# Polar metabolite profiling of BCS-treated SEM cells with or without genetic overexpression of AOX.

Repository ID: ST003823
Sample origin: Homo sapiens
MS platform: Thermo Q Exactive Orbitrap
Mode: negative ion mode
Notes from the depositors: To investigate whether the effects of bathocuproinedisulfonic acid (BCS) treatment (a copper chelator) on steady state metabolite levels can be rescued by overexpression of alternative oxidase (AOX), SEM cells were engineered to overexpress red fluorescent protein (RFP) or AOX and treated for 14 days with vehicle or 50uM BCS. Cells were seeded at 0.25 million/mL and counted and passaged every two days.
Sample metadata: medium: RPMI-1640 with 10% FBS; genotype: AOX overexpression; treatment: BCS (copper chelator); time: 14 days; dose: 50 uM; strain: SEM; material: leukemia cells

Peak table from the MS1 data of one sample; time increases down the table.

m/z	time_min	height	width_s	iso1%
135.030	7.34	9.5e5	19	-
372.971	7.34	2.1e5	48	-
265.056	7.34	2.1e5	9	5
197.977	7.34	1.2e5	25	-
255.062	7.34	7.6e4	10	-
305.051	7.34	7.1e4	17	-
334.995	7.34	6.9e4	16	-
120.070	7.37	9.0e5	13	-
143.108	7.37	8.0e5	82	-
112.988	7.37	5.5e5	12	-
141.019	7.37	2.3e5	36	-
164.989	7.37	2.1e5	26	-
136.040	7.37	2.1e5	62	-
460.077	7.37	1.8e5	19	-
215.020	7.37	1.7e5	9	-
303.035	7.37	1.5e5	22	-
379.978	7.37	1.5e5	27	-
157.050	7.37	1.0e5	51	-
197.994	7.37	8.6e4	15	-
100.004	7.37	6.7e4	15	-
461.074	7.39	6.9e5	18	23
87.009	7.39	8.7e5	25	-
123.015	7.39	7.5e5	12	-
397.963	7.39	3.8e5	3	-
151.061	7.39	3.0e5	13	-
229.986	7.39	3.0e5	3	-
625.952	7.39	1.1e5	6	-
185.082	7.39	1.1e5	54	-
169.087	7.39	9.1e4	22	-
371.066	7.39	8.9e4	54	-
351.073	7.39	7.5e4	10	-
74.025	7.39	6.5e4	14	-
96.009	7.39	6.2e4	10	-
480.088	7.39	6.0e4	20	-
171.030	7.42	8.0e5	29	-
182.999	7.42	1.7e5	29	-
158.003	7.42	5.8e4	9	-
531.116	7.44	8.4e4	13	-
263.066	7.44	7.6e4	15	-
476.085	7.44	2.0e5	13	-
98.025	7.44	1.4e5	59	-
355.052	7.44	1.3e5	18	-
356.998	7.44	1.3e5	29	18
152.981	7.44	6.8e4	19	-
89.024	7.47	1.3e6	6	-
75.009	7.47	1.1e6	57	-
187.097	7.47	2.9e5	25	-
170.008	7.47	1.8e5	63	-
219.031	7.47	1.1e5	9	-
527.043	7.47	6.6e4	23	-
172.033	7.47	6.2e4	13	-
200.174	7.47	5.8e4	16	-
139.005	7.47	5.7e4	8	-
166.040	7.47	5.7e4	16	-
487.093	7.49	1.1e5	18	37
549.986	7.49	8.1e4	15	23
297.047	7.49	3.1e5	50	-
305.032	7.49	2.6e5	17	-
127.999	7.49	2.3e5	42	-
453.088	7.49	1.1e5	18	-
323.043	7.49	1.1e5	6	-
375.074	7.49	1.0e5	12	-
179.056	7.49	7.9e4	16	-
478.088	7.49	7.2e4	14	-
130.014	7.52	6.4e5	9	-
259.046	7.52	1.5e5	36	-
141.092	7.52	7.5e4	21	-
118.014	7.52	7.2e4	24	-
96.009	7.52	6.3e4	6	-
103.040	7.52	6.0e4	15	-
132.030	7.52	5.8e4	12	-
180.067	7.54	1.4e6	12	9
206.030	7.54	1.2e6	27	8
479.084	7.54	2.9e5	18	-
189.090	7.54	2.0e5	11	-
96.970	7.54	1.4e5	19	-
321.046	7.54	1.4e5	33	21
149.045	7.54	1.3e5	20	-
103.003	7.54	1.1e5	22	-
96.977	7.54	9.4e4	19	-
469.083	7.54	8.5e4	19	-
212.075	7.54	7.2e4	8	-
131.071	7.54	6.6e4	9	-
133.014	7.54	5.9e4	14	-
170.997	7.54	5.8e4	8	-
154.003	7.54	5.6e4	8	-
197.995	7.57	1.2e5	15	-
129.030	7.57	9.3e4	19	-
116.983	7.57	7.1e4	21	-
221.030	7.57	7.1e4	20	-
199.097	7.57	6.3e4	24	-
172.958	7.57	6.3e4	19	-
127.040	7.57	6.1e4	18	-
347.026	7.59	2.5e5	33	-
223.028	7.59	1.8e5	55	-
425.056	7.59	1.5e5	13	-
405.048	7.59	1.4e5	21	-
398.058	7.59	8.3e4	23	-
402.061	7.59	6.7e4	38	-
276.987	7.61	1.1e6	3	-
426.937	7.61	9.9e5	3	-
380.986	7.61	8.7e5	3	-
333.019	7.61	8.7e5	3	-
408.059	7.61	8.5e5	3	-
321.985	7.61	7.3e5	3	-
302.053	7.61	6.4e5	3	-
426.070	7.61	5.9e5	3	-
416.946	7.61	5.9e5	3	-
330.047	7.61	5.8e5	3	18
275.996	7.61	5.4e5	3	-
245.015	7.61	5.2e5	3	-
277.994	7.61	5.0e5	3	-
427.053	7.61	4.9e5	3	11
406.043	7.61	4.6e5	22	17
625.951	7.61	3.5e5	3	-
289.028	7.61	3.3e5	3	-
390.049	7.61	3.1e5	14	-
242.028	7.61	2.6e5	5	-
292.012	7.61	2.4e5	6	-
311.169	7.61	2.0e5	12	-
352.970	7.61	2.0e5	3	-
325.184	7.61	2.0e5	45	-
424.054	7.61	1.9e5	18	-
349.014	7.61	1.8e5	6	-
407.028	7.61	1.7e5	3	-
335.039	7.61	1.7e5	6	-
242.176	7.61	1.7e5	3	-
381.049	7.61	1.6e5	3	-
237.124	7.61	1.4e5	42	-
423.069	7.61	1.4e5	14	-
428.936	7.61	1.4e5	6	-
407.063	7.61	1.3e5	21	-
297.154	7.61	8.6e4	5	-
418.044	7.61	8.4e4	3	-
320.062	7.61	8.2e4	5	-
425.003	7.61	7.9e4	6	-
367.052	7.61	7.9e4	5	-
284.041	7.61	7.3e4	3	-
478.100	7.61	7.2e4	18	-
287.058	7.61	6.9e4	18	-
304.036	7.61	6.5e4	18	-
347.043	7.61	6.5e4	6	-
124.022	7.62	3.9e5	60	-
122.991	7.62	3.3e5	14	-
110.991	7.62	3.0e5	6	-
584.975	7.62	2.4e5	3	-
93.034	7.62	2.1e5	54	-
291.008	7.62	1.9e5	18	-
168.984	7.62	1.7e5	6	-
200.018	7.62	1.6e5	5	-
158.127	7.62	1.6e5	56	-
249.149	7.62	1.5e5	27	-
382.982	7.62	1.3e5	3	-
74.991	7.62	1.3e5	50	-
86.025	7.62	1.2e5	62	-
426.056	7.62	1.2e5	6	-
213.186	7.62	1.2e5	42	-
209.003	7.62	1.2e5	38	-
113.024	7.62	1.1e5	66	-
277.944	7.62	1.0e5	3	-
336.327	7.62	8.8e4	6	-
135.045	7.62	8.6e4	45	-
126.020	7.62	8.6e4	8	-
207.015	7.62	8.5e4	32	-
244.007	7.62	8.1e4	3	-
393.036	7.62	8.1e4	5	-
249.171	7.62	7.7e4	5	-
100.040	7.62	6.7e4	11	-
257.030	7.62	6.3e4	11	-
306.035	7.62	6.0e4	5	-
88.040	7.62	5.7e4	6	-
111.009	7.65	1.3e6	21	-
165.019	7.65	2.5e5	54	-
784.154	7.65	1.5e5	11	-
100.985	7.65	7.5e4	39	-
419.068	7.66	9.5e4	45	-
112.988	7.67	5.9e5	6	-
166.054	7.67	3.6e5	47	-
148.994	7.67	9.6e4	11	-
116.080	7.67	6.4e4	15	-
183.012	7.67	6.1e4	18	-
204.088	7.67	5.8e4	8	-
381.031	7.70	3.1e5	36	-
458.902	7.70	2.2e5	29	14
422.003	7.70	1.8e5	30	7
193.072	7.70	1.2e5	11	-
88.988	7.70	1.1e5	60	-
172.958	7.70	9.2e4	17	-
419.988	7.70	9.2e4	32	-
200.986	7.70	8.7e4	62	-
93.019	7.70	8.2e4	32	-
153.019	7.70	7.1e4	17	-
152.980	7.70	6.5e4	17	-
131.023	7.70	6.2e4	29	-
201.113	7.70	6.0e4	23	-
549.025	7.70	5.5e4	32	-
401.057	7.72	4.4e5	47	-
87.009	7.72	1.1e6	23	-
71.014	7.72	3.0e5	39	-
193.024	7.72	1.3e5	29	-
404.044	7.72	1.2e5	24	-
185.118	7.72	7.9e4	47	-
313.004	7.72	7.3e4	35	-
364.052	7.75	1.9e5	26	-
254.015	7.75	1.4e5	29	-
118.014	7.75	9.6e4	24	-
199.097	7.75	6.6e4	26	-
149.009	7.75	6.5e4	17	-
87.045	7.77	3.2e5	60	-
323.062	7.77	2.7e5	21	-
162.041	7.77	2.3e5	38	-
151.040	7.77	2.1e5	60	-
243.051	7.77	1.3e5	20	-
390.982	7.77	1.3e5	32	-
163.113	7.77	7.0e4	32	-
130.998	7.77	5.9e4	15	-
379.015	7.77	5.8e4	20	-
563.949	7.79	6.1e4	18	-
78.919	7.80	1.1e5	12	-
80.917	7.80	9.6e4	6	-
397.079	7.80	8.7e4	11	-
143.035	7.80	6.8e4	32	-
305.051	7.80	6.7e4	33	-
217.016	7.80	6.1e4	24	-
270.946	7.82	9.6e5	10	8
220.179	7.82	3.3e5	51	-
185.155	7.82	1.1e5	27	-
386.034	7.82	8.2e4	19	-
399.041	7.82	7.6e4	33	-
409.026	7.82	6.1e4	17	-
403.061	7.85	2.3e5	18	-
239.059	7.85	1.6e5	53	-
201.040	7.85	1.5e5	27	-
179.056	7.85	1.3e5	18	-
210.034	7.85	1.2e5	50	-
197.996	7.85	1.1e5	14	-
505.064	7.85	8.9e4	18	-
151.996	7.85	7.7e4	17	-
396.970	7.85	7.7e4	8	-
135.945	7.85	7.5e4	53	-
235.170	7.85	7.4e4	36	-
189.052	7.85	6.6e4	24	-
145.123	7.85	6.1e4	18	-
366.970	7.85	5.9e4	21	-
382.063	7.87	2.8e5	20	-
298.047	7.87	7.1e4	27	-
112.988	7.87	6.4e5	12	-
379.069	7.87	1.8e5	18	-
366.995	7.87	1.5e5	26	-
342.045	7.87	8.6e4	18	-
578.931	7.87	8.3e4	10	35
93.001	7.87	6.8e4	41	-
152.035	7.87	6.4e4	15	-
187.061	7.87	5.6e4	18	-
319.987	7.87	5.6e4	23	-
80.965	7.90	7.3e5	50	-
95.980	7.90	1.5e5	53	-
229.986	7.90	9.9e4	5	-
92.021	7.90	9.4e4	42	-
295.885	7.90	8.5e4	15	-
112.999	7.90	5.9e4	9	-
297.883	7.92	7.1e4	15	-
191.039	7.92	2.4e5	24	-
351.074	7.92	1.8e5	11	-
166.014	7.92	1.1e5	20	-
161.036	7.92	1.0e5	29	-
185.112	7.92	1.0e5	56	-
144.111	7.92	8.4e4	27	-
131.071	7.92	6.7e4	23	-
337.042	7.92	6.5e4	3	-
253.093	7.92	6.5e4	5	-
166.040	7.92	6.1e4	20	-
288.055	7.94	5.6e4	11	-
380.064	7.95	4.3e5	12	-
362.053	7.95	2.9e5	17	-
247.994	7.95	1.2e5	8	-
344.976	7.95	7.6e4	15	-
183.103	7.95	7.4e4	8	-
433.080	7.95	6.4e4	14	-
477.069	7.98	1.6e5	10	17
205.160	7.98	9.6e4	27	-
116.035	7.98	7.8e4	27	-
142.015	7.98	7.6e4	9	-
127.040	7.98	5.7e4	24	-
362.040	8.00	7.0e5	14	-
376.050	8.00	1.2e5	21	-
112.988	8.00	7.3e5	6	-
287.052	8.00	6.0e5	9	-
380.052	8.00	4.8e5	12	-
353.008	8.00	3.8e5	9	20
111.020	8.00	2.3e5	12	-
341.975	8.00	2.0e5	21	-
377.053	8.00	1.4e5	11	-
379.032	8.00	1.3e5	12	-
393.049	8.00	1.3e5	12	-
327.047	8.00	1.1e5	8	-
459.025	8.00	5.8e4	12	-
378.049	8.02	3.9e5	13	14
262.018	8.02	5.8e4	9	-
258.023	8.03	1.4e5	9	-
321.064	8.03	1.1e5	18	-
361.057	8.03	9.9e4	12	-
160.991	8.05	6.3e5	20	-
382.051	8.05	2.7e5	14	-
305.024	8.05	1.9e5	8	13
163.079	8.05	1.0e5	9	-
175.013	8.05	9.6e4	9	-
395.064	8.05	8.9e4	13	-
130.981	8.05	8.0e4	12	-
207.015	8.05	7.7e4	6	-
85.009	8.05	6.7e4	6	-
162.968	8.05	5.7e4	6	-
202.036	8.05	5.7e4	12	-
365.054	8.07	5.0e5	20	-
349.014	8.07	3.7e5	10	23
345.027	8.07	1.3e5	13	-
89.024	8.08	1.2e6	9	-
369.013	8.08	6.6e5	6	12
291.053	8.08	4.4e5	6	9
197.808	8.08	4.2e5	18	-
367.069	8.08	3.1e5	6	-
373.062	8.08	2.9e5	15	13
446.990	8.08	2.6e5	8	21
163.016	8.08	1.7e5	14	-
201.052	8.08	1.6e5	14	-
189.021	8.08	1.3e5	17	-
394.009	8.08	1.2e5	12	-
290.056	8.08	1.1e5	6	-
397.008	8.08	1.0e5	14	-
366.074	8.08	8.2e4	5	-
431.030	8.08	8.1e4	10	-
421.074	8.08	7.5e4	6	-
277.037	8.08	7.5e4	4	-
257.041	8.10	1.0e5	9	-
359.048	8.10	6.9e4	8	-
349.039	8.10	7.5e5	9	12
163.017	8.10	4.5e5	11	-
195.051	8.10	3.7e5	12	-
167.021	8.10	2.5e5	11	-
353.036	8.10	2.3e5	11	-
266.998	8.10	1.7e5	12	-
395.044	8.10	1.5e5	11	20
365.013	8.10	1.2e5	7	-
163.035	8.10	1.1e5	11	-
535.053	8.10	1.1e5	6	-
200.020	8.10	8.2e4	23	-
374.112	8.10	6.5e4	10	-
222.980	8.10	6.2e4	9	-
102.976	8.10	5.9e4	9	-
211.001	8.13	5.1e5	9	-
315.033	8.13	2.0e5	14	-
354.068	8.13	8.0e4	11	-
371.029	8.13	7.4e4	5	-
331.053	8.13	7.0e4	7	-
293.069	8.13	6.6e4	9	-
336.062	8.15	1.1e6	9	-
339.074	8.15	5.7e5	6	-
263.058	8.15	5.2e5	7	-
341.018	8.15	3.3e5	9	-
195.811	8.15	3.2e5	24	-
377.034	8.15	1.9e5	15	-
199.805	8.15	1.7e5	24	-
173.082	8.15	1.6e5	12	-
311.068	8.15	1.5e5	7	-
357.057	8.15	1.4e5	14	-
103.000	8.15	1.4e5	6	-
351.055	8.15	1.1e5	10	-
329.062	8.15	9.2e4	12	-
193.008	8.15	8.6e4	6	-
418.995	8.15	8.6e4	5	-
163.045	8.15	8.1e4	6	-
329.073	8.17	2.6e5	8	-
87.009	8.18	1.3e6	9	-
117.019	8.18	1.1e6	51	-
105.008	8.18	1.6e5	12	-
183.006	8.18	1.3e5	19	-
338.078	8.18	1.2e5	6	-
192.988	8.18	1.2e5	7	-
329.153	8.18	7.8e4	7	-
333.019	8.18	7.6e4	5	-
260.992	8.20	8.0e5	4	-
380.066	8.20	7.5e5	3	10
362.993	8.20	7.2e5	3	-
586.992	8.20	4.7e5	3	-
275.013	8.20	4.5e5	3	-
380.986	8.20	4.1e5	10	14
350.976	8.20	3.5e5	5	-
366.987	8.20	2.7e5	4	-
379.068	8.20	2.6e5	3	-
426.937	8.20	2.5e5	3	-
416.946	8.20	1.6e5	5	-
75.009	8.20	1.3e6	9	-
357.068	8.20	4.3e5	7	-
352.070	8.20	2.8e5	9	-
313.023	8.20	2.8e5	4	-
299.062	8.20	2.5e5	5	-
271.066	8.20	2.4e5	4	-
383.064	8.20	1.9e5	15	-
277.056	8.20	1.8e5	7	-
162.839	8.20	1.7e5	6	-
